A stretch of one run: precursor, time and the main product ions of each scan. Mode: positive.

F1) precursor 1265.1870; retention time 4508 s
mz,intensity
327.393,13
408.453,6
410.335,6
463.535,8
570.412,6
620.943,8
621.811,6
683.675,7
1041.907,7
1070.059,6
1230.359,12
1233.472,7
1247.348,13
1248.296,100

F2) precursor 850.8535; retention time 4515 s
mz,intensity
302.285,14
367.455,11
507.654,12
551.504,90
575.701,15
577.645,100
720.603,11
746.137,13
760.956,15
776.958,13
790.648,20
792.644,31
818.799,16
833.812,30

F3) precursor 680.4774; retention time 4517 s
mz,intensity
552.454,5
568.291,7
604.252,8
608.462,15
620.441,8
623.501,10
624.408,40
632.571,6
644.946,5
653.160,11
662.560,100
663.490,50
664.127,7
672.041,4

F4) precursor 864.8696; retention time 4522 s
mz,intensity
339.325,10
367.397,55
395.402,22
451.500,9
479.513,36
507.527,89
521.426,19
535.584,100
563.685,11
725.276,12
782.825,14
829.745,13
846.794,31
856.236,10

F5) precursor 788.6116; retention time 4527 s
mz,intensity
184.008,100
647.495,5
769.938,2
770.726,6
771.611,6

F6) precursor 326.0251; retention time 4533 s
mz,intensity
222.156,5
239.008,8
242.178,5
266.011,100
267.070,53
267.989,6
279.261,5
280.245,5
281.275,7
290.348,5
291.137,7
307.262,18
308.259,44
309.169,25

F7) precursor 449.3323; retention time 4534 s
mz,intensity
142.158,24
150.005,7
290.211,31
291.163,35
362.020,7
379.137,5
389.218,16
391.152,12
393.299,6
403.469,11
404.281,5
431.359,100
433.279,8
439.942,6

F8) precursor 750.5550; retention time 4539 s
mz,intensity
184.087,6
361.385,18
364.232,46
365.271,35
366.307,14
386.408,13
387.322,15
390.264,100
609.602,74
705.665,9
707.570,6
715.863,6
732.631,58
733.754,38

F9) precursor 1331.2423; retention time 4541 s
mz,intensity
365.308,38
489.458,22
706.950,19
756.525,35
1218.082,37
1271.266,36
1273.784,48
1285.372,32
1288.668,53
1294.850,96
1305.422,79
1312.379,31
1313.492,100
1314.167,38

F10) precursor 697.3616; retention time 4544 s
mz,intensity
305.335,16
311.276,9
323.373,55
339.974,15
422.978,3
451.363,3
599.496,23
636.807,9
637.461,14
641.496,4
661.481,3
678.508,7
680.176,100
680.886,9

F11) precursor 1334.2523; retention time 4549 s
mz,intensity
587.693,22
710.703,20
735.683,17
831.641,30
942.989,19
1011.165,24
1057.080,24
1148.250,21
1152.160,19
1274.248,37
1286.660,19
1315.440,25
1316.599,100
1317.359,95

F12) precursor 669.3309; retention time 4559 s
mz,intensity
283.186,16
295.220,100
311.261,26
313.342,4
339.970,36
341.383,4
345.232,4
413.266,5
482.540,5
550.773,5
611.273,8
618.443,5
651.469,57
652.358,83

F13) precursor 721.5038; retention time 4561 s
mz,intensity
184.022,38
293.270,21
537.748,16
571.154,18
580.738,88
606.582,38
633.553,20
645.536,15
663.476,21
686.589,18
702.973,29
703.727,69
704.657,100
712.556,28

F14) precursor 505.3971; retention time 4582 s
mz,intensity
375.102,8
417.103,7
428.246,14
431.414,15
433.302,8
445.466,12
447.249,15
469.500,9
475.332,6
478.273,13
487.411,100
488.379,38
489.210,15
497.049,8

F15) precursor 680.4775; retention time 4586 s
mz,intensity
540.056,8
552.491,6
568.552,11
573.650,5
603.362,10
608.567,10
620.491,7
623.788,12
624.481,23
644.745,5
645.607,7
662.453,100
663.492,57
671.884,6

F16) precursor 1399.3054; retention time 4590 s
mz,intensity
342.197,6
462.384,7
611.663,6
639.625,6
768.128,8
954.971,6
1035.781,8
1054.869,8
1090.996,6
1227.309,6
1301.380,13
1327.404,6
1382.482,19
1383.397,100

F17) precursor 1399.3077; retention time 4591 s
mz,intensity
391.280,69
491.424,41
783.724,85
1067.427,41
1090.204,80
1126.824,52
1146.826,78
1339.399,73
1340.371,61
1343.774,65
1357.455,52
1361.476,100
1363.386,41
1382.745,71

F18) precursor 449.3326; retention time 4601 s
mz,intensity
141.184,32
288.944,20
290.148,28
291.203,47
308.107,18
309.191,12
317.129,10
337.238,10
389.202,20
390.380,11
391.250,19
431.358,100
432.257,15
434.358,9

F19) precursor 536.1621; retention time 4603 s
mz,intensity
149.044,63
167.055,13
221.084,13
223.063,9
239.094,6
281.050,79
299.061,100
326.963,4
341.017,10
344.975,26
359.027,13
415.035,42
417.856,5
476.868,5

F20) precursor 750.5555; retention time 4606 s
mz,intensity
361.233,30
364.319,30
365.325,37
366.259,10
386.263,17
387.391,32
390.327,100
609.604,85
652.639,12
707.695,6
731.871,11
732.660,43
733.619,27
734.382,11

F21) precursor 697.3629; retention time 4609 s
mz,intensity
305.290,18
311.321,27
323.339,100
340.036,16
483.545,3
501.425,4
546.078,4
599.575,29
637.388,8
649.625,4
679.388,49
680.391,94
681.400,7
688.695,7

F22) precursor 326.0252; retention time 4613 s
mz,intensity
139.101,5
213.180,5
237.089,5
238.114,8
265.969,100
266.945,53
270.287,5
275.320,5
282.940,6
290.199,7
298.365,5
307.312,11
308.139,55
309.194,27

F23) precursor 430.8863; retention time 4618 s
mz,intensity
208.904,11
210.938,6
318.915,47
320.927,100
413.269,3

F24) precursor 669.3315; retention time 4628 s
mz,intensity
181.206,5
283.335,13
295.267,91
311.320,25
312.349,30
339.993,16
571.633,11
581.482,7
609.310,15
611.014,17
650.423,15
651.458,43
652.329,100
660.402,8

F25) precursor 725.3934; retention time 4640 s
mz,intensity
340.088,15
351.339,100
361.263,16
362.236,25
364.290,73
365.234,67
626.600,18
627.576,66
664.760,18
681.503,19
682.665,24
706.834,48
707.659,58
708.370,62

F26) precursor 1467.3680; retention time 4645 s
mz,intensity
381.425,12
385.433,15
409.467,11
613.721,12
819.086,12
1191.169,10
1227.282,25
1258.957,18
1310.161,14
1372.556,13
1410.484,11
1424.347,21
1450.712,31
1451.505,100

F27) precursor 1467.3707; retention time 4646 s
mz,intensity
590.646,12
832.919,12
864.771,14
867.620,16
973.701,15
1158.204,22
1214.392,14
1226.311,19
1246.668,12
1407.568,20
1423.768,19
1428.478,16
1450.331,100
1454.741,16

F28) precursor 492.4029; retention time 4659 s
mz,intensity
432.292,5
446.685,5
447.342,100
474.409,13
475.446,8
483.997,2

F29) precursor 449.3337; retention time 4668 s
mz,intensity
137.111,7
141.075,14
142.186,22
290.163,39
291.105,24
307.295,7
309.232,11
361.331,16
389.258,30
390.171,7
391.181,7
413.169,11
431.358,100
432.270,18

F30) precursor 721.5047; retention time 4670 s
mz,intensity
184.101,39
579.631,10
580.573,39
601.695,12
626.368,14
636.488,10
647.350,25
661.590,46
663.383,11
676.890,10
685.446,10
686.423,13
702.604,13
703.667,100

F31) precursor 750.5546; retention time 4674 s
mz,intensity
361.278,28
364.258,43
365.272,35
366.282,21
385.367,8
386.290,9
387.328,17
390.234,100
609.547,78
652.603,6
692.987,9
707.459,11
732.513,53
733.660,10

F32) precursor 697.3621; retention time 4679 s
mz,intensity
305.322,10
311.295,36
312.269,19
323.267,100
339.795,22
573.568,11
577.480,13
599.573,78
623.467,6
637.448,19
653.352,9
678.675,10
679.681,34
680.301,91

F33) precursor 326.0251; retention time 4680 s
mz,intensity
222.993,2
223.977,4
224.978,32
266.005,40
266.989,100

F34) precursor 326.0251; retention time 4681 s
mz,intensity
166.102,7
208.245,6
237.263,4
238.082,5
252.242,5
261.194,4
265.202,4
266.008,100
267.010,36
280.321,5
284.256,4
307.280,9
308.303,54
309.259,16

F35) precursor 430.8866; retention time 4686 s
mz,intensity
208.924,12
210.936,4
311.348,4
318.904,47
320.883,100
413.384,3

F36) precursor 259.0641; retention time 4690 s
mz,intensity
90.066,14
121.096,21
137.077,17
165.170,23
175.136,26
179.122,13
199.135,25
202.181,13
213.181,70
215.258,16
217.138,55
223.117,17
241.044,100
242.254,20

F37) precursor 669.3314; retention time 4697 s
mz,intensity
277.225,12
283.267,36
295.283,100
311.249,34
312.357,36
340.046,32
427.369,12
523.523,14
609.284,16
611.031,31
631.733,12
650.704,43
651.606,63
652.282,69

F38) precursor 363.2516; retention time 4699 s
mz,intensity
149.002,21
177.119,5
195.114,9
247.068,100
265.157,23
275.230,4
303.179,17
305.157,6
307.202,7
317.278,4
321.290,3
327.283,4
345.334,37
346.270,8

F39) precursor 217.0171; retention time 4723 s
mz,intensity
102.964,11
108.964,14
120.994,13
129.068,10
133.028,44
155.056,19
157.105,100
158.993,11
173.116,70
175.111,13
181.119,12
189.145,61
199.027,97
200.023,12

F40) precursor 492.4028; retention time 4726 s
mz,intensity
270.286,4
326.315,2
432.303,6
434.359,2
447.295,100
457.352,4
474.238,13
475.212,12

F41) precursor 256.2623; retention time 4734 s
mz,intensity
88.046,9
102.142,9
144.079,6
195.172,5
196.116,12
196.791,6
210.123,8
212.037,8
213.935,15
220.225,5
228.182,7
238.166,58
239.134,57
256.260,100

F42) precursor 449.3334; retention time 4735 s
mz,intensity
101.093,45
135.956,46
149.023,100
150.028,62
154.948,42
182.957,51
222.272,45
275.722,48
356.301,43

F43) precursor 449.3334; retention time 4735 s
mz,intensity
141.056,14
142.157,14
290.165,30
291.168,32
308.208,9
309.140,12
347.241,10
361.316,18
367.171,17
389.252,13
390.362,13
391.211,24
431.385,100
432.681,10

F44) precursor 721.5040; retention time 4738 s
mz,intensity
183.992,28
321.135,23
489.495,18
579.759,19
580.597,52
591.415,20
606.585,20
616.903,14
658.638,22
661.578,36
663.719,17
685.493,17
702.710,16
703.677,100

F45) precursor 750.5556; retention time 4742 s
mz,intensity
361.308,29
364.341,27
365.288,34
366.301,20
385.274,9
386.299,16
387.332,20
390.275,100
609.529,86
652.499,14
690.607,7
707.645,20
732.482,50
733.587,12

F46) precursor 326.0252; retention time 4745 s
mz,intensity
223.977,4
224.978,32
266.005,40
266.989,100

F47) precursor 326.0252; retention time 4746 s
mz,intensity
224.037,4
237.297,4
265.957,100
267.020,43
271.272,3
279.025,3
280.257,4
283.291,4
284.191,6
291.270,4
294.169,4
307.313,7
308.256,34
309.199,11

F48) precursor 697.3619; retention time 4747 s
mz,intensity
305.294,7
311.270,34
312.167,8
313.288,6
323.284,95
340.002,13
573.473,8
577.570,21
599.541,100
637.210,16
639.334,11
678.766,24
679.763,33
680.410,72

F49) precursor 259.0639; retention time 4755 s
mz,intensity
125.084,22
126.080,5
147.099,10
149.102,6
172.110,4
186.226,7
189.171,10
199.154,18
213.207,17
217.094,54
224.237,6
227.211,12
241.115,100
242.137,20

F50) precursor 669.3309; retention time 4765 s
mz,intensity
277.291,14
283.325,31
295.301,100
311.296,58
312.249,22
339.852,25
482.503,12
584.112,13
587.159,14
609.411,21
610.921,42
650.655,21
651.512,52
652.357,86

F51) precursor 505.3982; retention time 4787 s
mz,intensity
209.077,8
351.312,8
417.312,10
420.094,9
423.246,11
431.229,11
445.187,33
447.277,22
469.421,18
478.278,9
487.428,100
488.341,31
489.273,10
496.942,20

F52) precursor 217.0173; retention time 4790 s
mz,intensity
111.013,6
114.068,5
129.128,3
147.091,3
155.129,44
157.129,75
161.131,3
163.869,10
173.085,24
175.164,21
175.974,4
183.084,11
199.037,100
200.041,13

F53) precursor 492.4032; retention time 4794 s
mz,intensity
270.283,4
286.222,2
432.356,4
433.393,3
434.297,3
447.294,100
474.394,17
475.366,7

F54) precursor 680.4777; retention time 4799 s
mz,intensity
462.374,6
523.542,6
568.196,11
595.191,12
606.514,7
617.585,19
623.404,12
624.444,61
634.991,5
635.769,5
644.507,21
645.379,9
662.509,100
663.432,46

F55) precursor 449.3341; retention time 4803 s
mz,intensity
141.115,15
142.133,10
267.033,12
290.103,17
291.187,30
309.241,12
353.370,11
367.149,13
389.186,44
391.120,29
403.306,17
405.297,11
431.414,100
432.241,13

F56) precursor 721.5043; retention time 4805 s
mz,intensity
184.050,30
573.504,53
580.657,77
591.298,44
623.527,29
633.301,31
636.279,42
661.520,100
663.586,38
685.589,30
691.449,35
702.752,36
703.678,100
704.536,40

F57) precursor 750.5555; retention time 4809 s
mz,intensity
361.195,24
364.166,29
365.292,31
366.329,13
386.376,18
387.284,21
390.306,89
609.483,100
652.561,13
707.544,26
731.822,26
732.626,57
733.610,19
750.557,33

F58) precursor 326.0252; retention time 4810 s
mz,intensity
223.977,5
224.978,31
266.005,40
266.989,100

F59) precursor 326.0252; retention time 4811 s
mz,intensity
153.033,5
183.136,6
193.157,5
196.097,5
224.113,6
233.161,5
265.980,100
267.090,52
279.290,6
280.288,5
284.228,4
291.200,4
308.238,42
309.299,16

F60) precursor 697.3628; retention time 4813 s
mz,intensity
305.203,10
311.236,69
312.276,11
323.248,57
340.068,18
481.971,7
599.543,100
612.305,10
637.290,16
639.108,7
653.144,14
678.905,22
679.891,47
680.563,44

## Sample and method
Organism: Mus musculus
Instrument: LTQ Orbitrap Velos
Strain: C57BL/6J
Extract: MPLEx chloroform/methanol, lipid phase
Material: brain cortex
Time: 1 days
Treatment: mock (PBS)
Method: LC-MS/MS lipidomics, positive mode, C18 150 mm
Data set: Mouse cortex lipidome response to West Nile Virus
